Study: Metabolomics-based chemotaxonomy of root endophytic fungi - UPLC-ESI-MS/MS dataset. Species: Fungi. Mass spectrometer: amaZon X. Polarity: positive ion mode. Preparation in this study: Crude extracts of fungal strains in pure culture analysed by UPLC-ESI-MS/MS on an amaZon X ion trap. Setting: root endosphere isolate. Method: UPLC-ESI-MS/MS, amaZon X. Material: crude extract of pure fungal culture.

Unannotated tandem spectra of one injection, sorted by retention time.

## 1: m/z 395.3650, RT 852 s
{"moz": [173.0403, 241.1678, 251.0919, 267.0644, 268.0716, 269.1241, 283.1128, 293.1321, 297.1732, 307.1313, 311.1678, 312.2084, 314.2083, 325.1732, 335.2009, 375.2525, 376.3005, 377.2358],
 "abundance": [8, 12, 20, 9, 8, 36, 15, 22, 12, 12, 100, 8, 14, 17, 14, 9, 16, 72]}

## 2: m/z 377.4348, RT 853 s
{"moz": [183.0646, 185.1179, 199.0158, 211.0974, 213.1043, 227.1484, 237.1252, 251.1301, 252.0847, 253.1447, 265.1111, 269.1453, 283.1744, 293.1424, 294.1454, 297.1577, 307.1312, 335.1796],
 "abundance": [10, 8, 7, 7, 9, 9, 8, 46, 10, 27, 6, 7, 18, 100, 20, 13, 17, 7]}

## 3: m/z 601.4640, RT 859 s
{"moz": [264.2718, 282.3347, 283.2401, 294.0957, 372.2322, 482.0217, 523.2721, 525.1781, 535.4790, 546.5830, 547.5083, 564.4244, 565.4760, 569.0851, 582.4570, 582.9597, 583.4744, 584.4534],
 "abundance": [1, 3, 2, 1, 1, 1, 2, 2, 1, 2, 2, 7, 7, 2, 100, 1, 42, 11]}

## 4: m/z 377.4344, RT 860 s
{"moz": [183.0526, 185.0623, 197.0429, 199.1370, 213.0344, 223.0882, 237.1510, 250.1043, 251.0861, 252.1561, 253.0972, 265.1144, 269.1368, 279.1406, 293.1195, 294.2111, 297.2031, 307.1147],
 "abundance": [11, 8, 12, 8, 13, 15, 10, 8, 47, 10, 24, 18, 7, 12, 100, 12, 17, 28]}

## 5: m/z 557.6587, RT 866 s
{"moz": [270.2093, 284.1114, 301.1638, 371.0925, 423.4271, 433.1279, 451.1155, 498.0475, 499.3968, 511.3570, 515.0569, 538.4663, 538.6199, 539.2250, 539.5380, 540.8958, 546.6159, 548.1781],
 "abundance": [15, 26, 26, 22, 28, 15, 25, 25, 19, 32, 36, 100, 32, 28, 39, 38, 34, 19]}

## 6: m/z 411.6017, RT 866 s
{"moz": [146.8342, 189.9593, 190.1106, 209.0838, 215.0831, 217.0838, 239.0139, 269.1081, 273.0729, 283.0751, 284.0731, 301.0356, 307.1927, 327.2596, 339.2396, 392.2084, 393.2733, 394.2313],
 "abundance": [9, 14, 11, 10, 10, 8, 9, 9, 8, 26, 12, 18, 11, 10, 14, 9, 100, 28]}

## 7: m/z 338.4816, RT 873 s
{"moz": [122.9949, 135.1173, 142.0580, 149.0716, 163.1031, 177.0718, 191.1573, 205.1386, 207.1650, 212.1315, 219.1126, 226.1775, 237.1377, 247.2119, 303.2581, 304.2221, 321.2355, 322.2538],
 "abundance": [6, 9, 6, 11, 13, 6, 14, 7, 8, 7, 9, 9, 5, 7, 90, 25, 100, 28]}

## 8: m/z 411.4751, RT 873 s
{"moz": [161.9092, 189.9832, 191.0605, 217.0138, 241.0579, 258.0067, 267.1378, 268.1970, 269.0302, 283.1104, 284.0954, 286.1480, 289.0188, 301.1317, 310.0805, 352.2887, 392.2679, 393.2800],
 "abundance": [12, 42, 17, 13, 12, 10, 16, 18, 11, 74, 16, 12, 10, 37, 11, 13, 20, 100]}

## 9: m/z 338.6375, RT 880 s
{"moz": [121.0881, 123.0906, 135.0702, 137.1008, 149.0930, 163.0361, 173.0762, 189.1278, 201.1131, 203.0976, 205.1466, 215.0834, 217.1660, 269.1445, 303.2339, 304.1740, 321.2417, 322.2040],
 "abundance": [12, 19, 15, 12, 23, 15, 31, 16, 19, 19, 13, 19, 15, 21, 86, 21, 100, 18]}

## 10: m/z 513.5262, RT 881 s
{"moz": [256.2779, 283.1519, 284.3171, 327.0991, 328.1585, 454.0993, 455.2612, 466.1423, 467.1710, 468.2425, 468.9730, 476.0877, 478.1110, 484.9858, 494.2556, 494.9787, 495.4203, 497.2450],
 "abundance": [78, 93, 38, 89, 56, 34, 32, 31, 39, 30, 100, 61, 37, 52, 41, 52, 38, 38]}

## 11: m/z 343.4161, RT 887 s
{"moz": [121.0663, 137.1075, 147.1447, 163.0511, 189.0915, 191.0912, 201.1496, 219.1513, 231.1721, 243.1136, 267.1287, 269.1837, 285.1465, 295.0223, 311.0997, 313.1787, 325.1606, 327.1365],
 "abundance": [12, 31, 8, 29, 9, 100, 11, 10, 14, 29, 9, 8, 10, 13, 12, 8, 15, 19]}

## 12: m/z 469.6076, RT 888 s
{"moz": [191.9891, 211.9661, 212.1722, 230.1733, 231.2081, 255.0216, 282.9670, 283.1843, 285.1155, 302.9908, 341.0204, 391.2188, 410.1780, 428.1782, 429.0813, 434.3343, 450.3805, 452.0531],
 "abundance": [17, 20, 8, 100, 30, 9, 11, 14, 17, 10, 11, 36, 8, 8, 15, 8, 8, 7]}

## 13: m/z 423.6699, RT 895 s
{"moz": [155.0207, 173.0703, 195.0128, 201.0314, 215.0735, 229.2667, 249.1399, 259.0160, 265.0909, 267.1188, 281.2016, 298.1027, 299.0824, 307.1301, 391.2288, 392.1852, 405.1209, 407.3726],
 "abundance": [40, 16, 9, 16, 8, 10, 12, 38, 16, 15, 17, 12, 8, 9, 100, 27, 8, 31]}

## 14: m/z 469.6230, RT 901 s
{"moz": [162.0842, 163.0843, 227.1378, 230.2379, 234.9595, 270.1497, 271.1823, 283.0513, 288.2090, 319.9593, 321.1782, 339.9283, 347.1155, 355.9288, 407.2094, 409.0929, 436.1780, 451.3659],
 "abundance": [11, 9, 20, 12, 8, 100, 32, 12, 9, 18, 9, 10, 9, 12, 13, 16, 11, 32]}

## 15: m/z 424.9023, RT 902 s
{"moz": [125.9609, 205.0399, 215.1332, 241.1915, 251.0450, 262.9951, 268.1370, 269.2017, 283.0308, 303.0755, 325.1971, 351.1469, 367.2685, 389.2874, 391.2594, 392.1175, 406.3101, 407.2515],
 "abundance": [26, 30, 21, 32, 30, 36, 31, 38, 26, 25, 21, 30, 30, 26, 47, 26, 24, 100]}

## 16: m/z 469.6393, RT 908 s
{"moz": [175.1637, 176.9577, 241.1107, 270.1812, 283.0758, 284.1005, 311.1490, 365.0896, 410.2723, 427.0413, 433.2937, 439.3013, 442.9953, 450.1941, 450.5283, 451.0873, 451.3426, 452.1314],
 "abundance": [37, 20, 29, 53, 100, 28, 24, 27, 24, 36, 23, 20, 19, 30, 31, 46, 67, 32]}

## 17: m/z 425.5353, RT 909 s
{"moz": [149.1525, 205.1026, 239.0203, 241.0681, 243.0794, 247.1028, 259.0753, 267.0768, 283.1505, 313.1486, 337.1140, 341.2028, 365.1249, 367.2727, 368.2239, 392.1923, 407.2648, 408.3273],
 "abundance": [10, 11, 8, 10, 9, 15, 8, 8, 13, 8, 9, 8, 8, 100, 36, 11, 73, 31]}

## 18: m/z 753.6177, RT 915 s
{"moz": [425.1595, 437.1915, 451.1776, 453.1940, 525.2130, 537.1511, 539.1864, 553.2881, 709.2837, 710.2672, 711.2161, 730.7033, 733.3612, 735.3340, 736.3616, 737.3864, 748.9900, 751.3608],
 "abundance": [4, 4, 7, 24, 8, 5, 13, 4, 25, 15, 4, 4, 5, 61, 34, 100, 4, 49]}

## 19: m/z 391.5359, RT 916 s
{"moz": [113.0509, 148.9388, 172.9937, 209.0121, 237.0166, 247.0538, 249.1036, 251.1359, 263.0186, 265.0761, 266.1502, 267.1234, 268.1382, 279.0095, 289.0443, 293.0900, 307.1143, 373.3060],
 "abundance": [10, 43, 16, 7, 18, 7, 7, 8, 10, 100, 34, 35, 12, 8, 7, 9, 7, 20]}

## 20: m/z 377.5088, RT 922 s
{"moz": [183.0622, 185.1020, 195.0418, 197.0609, 211.0598, 213.0574, 227.1122, 237.1275, 251.0981, 252.0893, 253.0807, 269.1626, 283.1658, 293.1513, 294.1671, 297.1950, 307.1810, 335.1784],
 "abundance": [16, 6, 8, 6, 6, 8, 7, 8, 50, 8, 28, 11, 19, 100, 31, 18, 21, 8]}

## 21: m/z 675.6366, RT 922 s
{"moz": [257.0845, 281.1578, 375.2030, 390.0999, 391.1379, 393.1858, 419.1259, 420.0937, 502.2471, 541.2101, 615.3657, 631.4570, 644.3344, 646.2615, 656.3989, 657.2737, 657.4886, 659.2391],
 "abundance": [22, 23, 30, 28, 28, 26, 54, 19, 31, 100, 23, 33, 28, 24, 38, 65, 23, 19]}

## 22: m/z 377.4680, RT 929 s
{"moz": [151.0743, 183.0862, 185.0979, 211.1011, 227.1147, 251.1075, 252.1263, 253.1431, 269.1572, 279.1319, 283.1851, 293.1407, 294.1579, 297.1738, 307.1587, 308.1361, 339.2654, 357.2574],
 "abundance": [10, 14, 9, 7, 9, 40, 14, 21, 11, 8, 19, 100, 24, 14, 23, 7, 10, 10]}

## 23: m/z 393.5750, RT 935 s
{"moz": [185.0152, 199.0568, 211.1062, 213.0760, 227.0794, 241.1088, 251.0872, 253.0570, 265.1706, 267.1042, 268.0891, 269.1204, 270.0778, 309.1086, 323.0948, 335.2057, 375.2155, 375.4410],
 "abundance": [2, 5, 6, 4, 6, 2, 5, 3, 2, 19, 100, 32, 4, 5, 3, 12, 2, 2]}

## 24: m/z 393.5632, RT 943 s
{"moz": [199.0054, 201.0629, 211.1273, 213.1059, 227.1809, 250.1268, 251.1654, 253.1285, 265.1151, 267.1783, 268.0989, 269.1357, 270.1503, 309.1208, 323.1641, 335.2068, 336.2150, 375.3011],
 "abundance": [10, 4, 5, 4, 4, 4, 8, 4, 5, 21, 100, 45, 4, 10, 5, 15, 5, 5]}

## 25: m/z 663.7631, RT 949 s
{"moz": [495.2076, 496.2253, 497.2539, 511.3617, 551.2599, 551.7328, 552.2262, 553.2968, 607.2789, 607.6653, 608.2676, 609.2762, 648.7433],
 "abundance": [20, 12, 4, 12, 75, 1, 35, 4, 100, 1, 30, 4, 1]}

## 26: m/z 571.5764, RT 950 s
{"moz": [234.1621, 235.0330, 236.0944, 291.0395, 292.0735, 337.1902, 338.2015, 359.1981, 360.1451, 371.1688, 372.1565, 515.3391, 551.4373, 551.7089, 552.5745, 553.0864, 553.8344, 555.4281],
 "abundance": [3, 100, 10, 68, 9, 11, 2, 9, 3, 8, 4, 3, 3, 3, 5, 3, 2, 2]}

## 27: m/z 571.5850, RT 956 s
{"moz": [212.9906, 235.0302, 236.1066, 291.0735, 292.0220, 293.1520, 317.1741, 337.2277, 359.1327, 371.1721, 373.1156, 390.1472, 443.2729, 471.2342, 484.5858, 485.0849, 524.2788, 553.3239],
 "abundance": [5, 100, 12, 65, 11, 5, 16, 10, 7, 27, 4, 4, 6, 4, 4, 4, 6, 5]}

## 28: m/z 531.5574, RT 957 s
{"moz": [194.9996, 195.0694, 249.1157, 251.0398, 313.1924, 337.1666, 349.0568, 359.2256, 454.1783, 457.2905, 471.1696, 486.1318, 488.3663, 513.2823, 514.5406, 515.1508, 515.3284, 515.6790],
 "abundance": [100, 16, 11, 69, 13, 23, 26, 36, 16, 16, 11, 13, 13, 19, 25, 30, 21, 21]}

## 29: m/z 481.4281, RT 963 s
{"moz": [283.1132, 325.1486, 326.1174, 341.1935, 355.1241, 356.1414, 357.0789, 410.1236, 453.2248, 463.0227, 463.3146],
 "abundance": [2, 15, 4, 3, 100, 23, 3, 1, 6, 1, 1]}

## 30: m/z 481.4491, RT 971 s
{"moz": [220.8029, 238.9198, 283.1165, 325.1035, 325.2629, 326.0620, 340.9318, 355.1586, 356.1731, 425.3288, 435.1195, 453.2396, 462.3293, 463.3240, 464.3481, 464.8843, 465.2238, 466.0745],
 "abundance": [3, 4, 36, 12, 3, 4, 4, 100, 22, 4, 4, 10, 4, 8, 5, 3, 10, 4]}

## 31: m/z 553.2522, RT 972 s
{"moz": [243.0226, 270.3019, 298.2362, 313.0938, 314.0863, 315.1589, 327.2138, 375.2955, 397.3061, 419.1082, 425.1704, 481.2030, 507.1950, 529.1781, 534.2735, 537.3373, 551.2784, 551.5055],
 "abundance": [11, 9, 13, 100, 27, 12, 9, 10, 11, 8, 16, 10, 12, 13, 9, 8, 41, 11]}

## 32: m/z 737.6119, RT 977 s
{"moz": [224.9282, 411.2453, 437.1679, 523.1371, 524.2094, 525.0844, 536.2407, 553.2159, 597.3831, 655.5225, 676.1786, 678.2365, 689.2095, 691.5223, 701.9594, 728.4282, 735.3386, 735.4750],
 "abundance": [13, 22, 100, 45, 21, 12, 29, 14, 21, 13, 14, 20, 17, 13, 14, 11, 44, 20]}

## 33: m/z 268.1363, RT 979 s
{"moz": [111.1472, 112.1413, 121.0624, 128.1120, 147.0219, 149.8968, 150.0869, 151.1130, 154.9063, 174.9514, 211.0151, 226.0510, 226.2415, 245.7720, 249.2747, 250.0225, 251.2002, 263.8031],
 "abundance": [6, 5, 5, 7, 9, 4, 6, 4, 83, 17, 100, 4, 9, 7, 4, 6, 10, 8]}

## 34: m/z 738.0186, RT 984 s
{"moz": [328.1762, 353.0858, 393.2277, 410.1786, 412.2405, 413.2169, 435.1787, 437.2290, 495.0537, 509.2064, 523.2043, 525.3210, 677.2221, 677.7441, 678.2105, 691.4910, 712.5236, 726.5864],
 "abundance": [20, 22, 20, 18, 36, 19, 23, 38, 18, 19, 100, 31, 28, 27, 22, 20, 28, 36]}

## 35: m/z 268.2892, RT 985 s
{"moz": [154.9870, 155.8973, 174.8400, 175.0549, 182.0002, 182.1806, 184.9485, 210.2428, 211.0027, 220.9601, 224.8032, 225.9345, 228.9910, 238.2870, 249.0483, 250.1965, 260.9591, 263.7095],
 "abundance": [64, 4, 11, 3, 12, 3, 9, 4, 100, 7, 4, 4, 3, 3, 10, 4, 4, 3]}

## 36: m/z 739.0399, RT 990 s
{"moz": [284.0221, 306.0012, 363.1086, 394.2286, 437.2042, 475.3863, 480.3050, 481.2983, 523.1891, 549.2093, 554.2969, 570.5842, 574.8357, 599.4396, 655.3469, 678.3016, 691.1766, 737.3812],
 "abundance": [6, 5, 5, 5, 11, 7, 12, 5, 20, 6, 7, 4, 7, 75, 6, 5, 8, 100]}

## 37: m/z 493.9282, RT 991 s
{"moz": [269.0815, 270.0293, 381.1964, 382.1736, 383.1284, 437.3994],
 "abundance": [14, 2, 100, 24, 2, 2]}

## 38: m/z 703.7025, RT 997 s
{"moz": [262.9913, 410.0532, 419.1149, 420.1296, 435.2576, 509.7097, 566.6613, 569.2469, 569.5161, 570.2787, 571.2091, 575.2963, 629.3973, 636.2407, 638.7719, 681.3351, 685.2717, 701.2811],
 "abundance": [27, 4, 63, 7, 4, 6, 4, 100, 6, 29, 6, 5, 4, 5, 5, 5, 5, 7]}

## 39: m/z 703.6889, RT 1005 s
{"moz": [264.0219, 341.2368, 399.2107, 419.0226, 420.1406, 431.1686, 502.2003, 507.1788, 518.2969, 569.1926, 569.3890, 570.2546, 579.5120, 580.5272, 622.8013, 627.2707, 683.3506, 701.3380],
 "abundance": [21, 37, 35, 100, 40, 33, 27, 22, 25, 86, 47, 71, 45, 47, 57, 22, 41, 53]}

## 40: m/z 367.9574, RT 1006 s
{"moz": [162.8730, 176.9788, 177.9145, 194.9094, 224.1468, 227.0620, 229.0363, 231.9906, 255.9909, 267.1036, 268.1663, 323.1509, 324.3167, 347.2234, 348.2629, 349.0992, 349.2855, 352.1050],
 "abundance": [2, 100, 7, 2, 2, 2, 56, 2, 2, 14, 3, 3, 24, 2, 3, 5, 2, 2]}

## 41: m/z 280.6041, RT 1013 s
{"moz": [105.0993, 107.0822, 121.9746, 123.0087, 126.1415, 135.0354, 144.0844, 146.9937, 179.9637, 181.0326, 181.8902, 196.1155, 204.8127, 211.1037, 222.9674, 249.0145, 253.2091, 262.1784],
 "abundance": [26, 21, 18, 19, 15, 18, 15, 19, 100, 16, 28, 15, 30, 17, 17, 15, 20, 22]}

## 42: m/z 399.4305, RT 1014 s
{"moz": [147.0228, 217.0512, 243.1140, 244.0217, 245.0473, 247.1427, 258.0425, 261.0841, 262.7092, 283.2148, 299.0693, 311.2959, 327.2683, 328.1109, 368.0916, 379.2202, 381.1898, 382.1840],
 "abundance": [41, 31, 91, 35, 28, 43, 28, 100, 30, 31, 24, 28, 38, 70, 24, 28, 46, 40]}

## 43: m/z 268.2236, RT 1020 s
{"moz": [124.9592, 133.1778, 135.0530, 149.1468, 150.0040, 152.1171, 154.9681, 156.0536, 174.8318, 175.0059, 182.0634, 208.8967, 209.1213, 210.9883, 229.2115, 230.7430, 248.0534, 249.1306],
 "abundance": [3, 3, 2, 2, 5, 4, 57, 8, 11, 4, 3, 2, 4, 100, 6, 4, 3, 4]}

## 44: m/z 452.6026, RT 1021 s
{"moz": [133.0581, 135.0062, 161.0998, 178.0915, 203.1859, 239.0495, 244.2003, 248.2001, 283.1382, 311.0662, 312.3218, 316.1984, 353.3253, 393.1148, 396.3247, 434.9452, 435.2930, 436.3438],
 "abundance": [30, 33, 40, 69, 59, 56, 32, 60, 38, 46, 100, 27, 29, 30, 39, 43, 60, 49]}

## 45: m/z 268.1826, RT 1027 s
{"moz": [100.0349, 110.0804, 112.0712, 113.0841, 139.9590, 154.9541, 158.1153, 174.9570, 176.9305, 182.0857, 200.8339, 210.9763, 238.2092, 249.0405, 250.0611, 250.3085, 255.9597, 257.8969],
 "abundance": [4, 7, 4, 5, 6, 94, 4, 23, 4, 6, 4, 100, 4, 9, 8, 5, 4, 5]}

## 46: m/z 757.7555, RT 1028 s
{"moz": [439.3287, 453.1615, 455.1389, 502.3482, 525.2704, 539.1379, 593.2943, 607.2847, 621.2931, 687.3107, 713.3817, 723.2654, 727.2929, 729.4542, 739.4084, 740.4067, 741.4058, 755.4091],
 "abundance": [2, 3, 2, 2, 2, 2, 2, 1, 6, 1, 6, 2, 2, 3, 100, 53, 9, 19]}

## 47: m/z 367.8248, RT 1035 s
{"moz": [162.8834, 176.9502, 177.9938, 194.8324, 227.0325, 229.0776, 229.9905, 267.0483, 298.8045, 300.7621, 310.2094, 311.1094, 321.8053, 324.2355, 349.0198, 350.2996, 350.9750, 356.3656],
 "abundance": [3, 100, 12, 5, 6, 60, 3, 11, 5, 3, 3, 8, 3, 31, 2, 3, 3, 3]}

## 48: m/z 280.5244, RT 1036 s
{"moz": [109.0041, 111.0952, 111.9844, 115.1468, 118.9828, 134.0368, 149.0479, 160.8970, 175.1781, 179.1313, 180.0411, 189.1155, 210.1269, 218.0842, 221.0163, 236.0220, 238.1714, 252.0344],
 "abundance": [47, 30, 74, 20, 18, 35, 24, 29, 17, 22, 100, 36, 24, 19, 23, 20, 23, 31]}

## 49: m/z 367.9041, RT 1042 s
{"moz": [140.9281, 162.9655, 176.9734, 178.0707, 212.8672, 229.0990, 239.1470, 267.0897, 298.6842, 300.6969, 307.8226, 308.0599, 311.0654, 320.8841, 324.2443, 325.2823, 347.0530, 348.2838],
 "abundance": [3, 3, 100, 3, 3, 44, 2, 9, 8, 3, 3, 3, 13, 3, 20, 2, 4, 2]}

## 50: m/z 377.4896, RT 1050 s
{"moz": [183.0716, 195.0297, 197.0735, 211.1227, 213.0533, 223.1084, 225.1179, 227.1400, 237.1195, 251.1139, 252.1416, 253.0924, 269.1282, 283.1980, 293.1610, 294.1564, 297.1824, 307.1733],
 "abundance": [11, 6, 9, 6, 6, 6, 6, 6, 9, 38, 8, 16, 7, 16, 100, 26, 16, 21]}

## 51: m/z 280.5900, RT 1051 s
{"moz": [100.0827, 108.9926, 111.0057, 111.9667, 121.9485, 122.9828, 135.1431, 147.1155, 147.9872, 153.0002, 158.0218, 166.1156, 180.0175, 182.2092, 196.1049, 197.1440, 252.1154, 266.7099],
 "abundance": [31, 89, 31, 53, 44, 34, 67, 30, 27, 23, 39, 28, 100, 23, 46, 41, 23, 30]}

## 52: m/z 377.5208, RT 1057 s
{"moz": [183.1356, 185.1266, 195.0702, 209.0722, 213.1565, 227.1068, 237.1286, 251.1118, 252.1198, 253.1209, 269.1306, 279.1058, 283.1537, 293.1292, 294.1719, 297.1953, 307.1669, 335.1945],
 "abundance": [8, 6, 7, 7, 10, 10, 8, 35, 13, 20, 8, 6, 13, 100, 23, 9, 16, 11]}

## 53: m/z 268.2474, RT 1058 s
{"moz": [104.9279, 111.1467, 111.9967, 125.1396, 154.9501, 174.8191, 179.1787, 182.0892, 189.1741, 208.1778, 208.9470, 210.1232, 211.0416, 226.2774, 233.0865, 247.9907, 249.8826, 251.0053],
 "abundance": [6, 7, 10, 8, 100, 5, 7, 9, 11, 5, 7, 7, 99, 18, 6, 6, 17, 9]}

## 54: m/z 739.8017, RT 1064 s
{"moz": [437.1650, 439.2156, 456.2720, 478.3681, 525.3143, 526.2405, 537.9591, 551.2585, 597.3370, 599.2719, 599.5193, 599.6904, 657.3666, 672.3033, 673.3531, 721.4907, 737.2451, 737.4455],
 "abundance": [86, 34, 27, 39, 27, 27, 19, 27, 27, 23, 44, 21, 48, 34, 49, 28, 100, 62]}

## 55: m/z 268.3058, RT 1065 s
{"moz": [108.9525, 112.0006, 154.9074, 155.9910, 174.9068, 180.0531, 182.2096, 187.0531, 199.7723, 207.1714, 210.7677, 211.0070, 213.0845, 226.1447, 240.0037, 240.2145, 248.0528, 249.7652],
 "abundance": [7, 8, 91, 5, 78, 6, 7, 8, 8, 11, 45, 100, 6, 20, 6, 7, 6, 12]}

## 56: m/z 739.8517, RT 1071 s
{"moz": [331.3033, 396.8661, 437.2588, 438.1875, 438.3374, 439.1399, 447.9908, 457.2097, 478.2717, 525.3057, 551.2092, 593.1470, 599.3837, 645.9280, 671.2581, 721.1781, 723.5244, 737.4317],
 "abundance": [48, 60, 44, 31, 20, 23, 14, 20, 37, 58, 26, 11, 100, 20, 27, 15, 14, 85]}

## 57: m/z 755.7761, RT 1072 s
{"moz": [437.1665, 455.1994, 591.2493, 664.2717, 695.4152, 710.2529, 711.2159, 712.2859, 713.3096, 714.3621, 727.3671, 729.3393, 735.3637, 737.1721, 737.4144, 738.4121, 745.8845, 753.2972],
 "abundance": [15, 22, 15, 8, 8, 8, 16, 100, 32, 9, 21, 7, 7, 11, 22, 15, 8, 17]}

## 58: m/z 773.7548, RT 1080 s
{"moz": [337.1383, 437.1431, 473.3011, 516.0885, 605.3110, 633.2298, 713.3307, 714.2972, 727.4251, 737.3847, 738.3107, 739.4298, 741.4033, 743.4252, 755.3752, 756.4177, 757.4263, 771.4775],
 "abundance": [7, 7, 8, 6, 8, 7, 15, 7, 8, 22, 6, 9, 14, 6, 100, 44, 33, 28]}

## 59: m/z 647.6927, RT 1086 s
{"moz": [234.9508, 273.0797, 291.0296, 329.0707, 330.0635, 347.0317, 385.1365, 386.1791, 423.1723, 441.2203, 442.1704, 443.2183, 535.2388, 536.2659, 591.3109, 592.3066, 630.3138, 631.2922],
 "abundance": [6, 5, 15, 14, 3, 11, 36, 7, 6, 100, 35, 4, 6, 4, 36, 19, 7, 4]}

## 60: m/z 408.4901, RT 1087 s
{"moz": [133.1163, 173.0597, 188.0946, 211.0841, 212.1170, 213.1043, 251.1475, 267.0871, 281.1205, 282.1292, 283.1412, 284.1220, 285.1506, 335.2294, 337.2204, 375.1931, 393.2569, 394.3132],
 "abundance": [9, 13, 23, 14, 6, 11, 17, 7, 59, 100, 88, 15, 6, 10, 6, 10, 48, 12]}
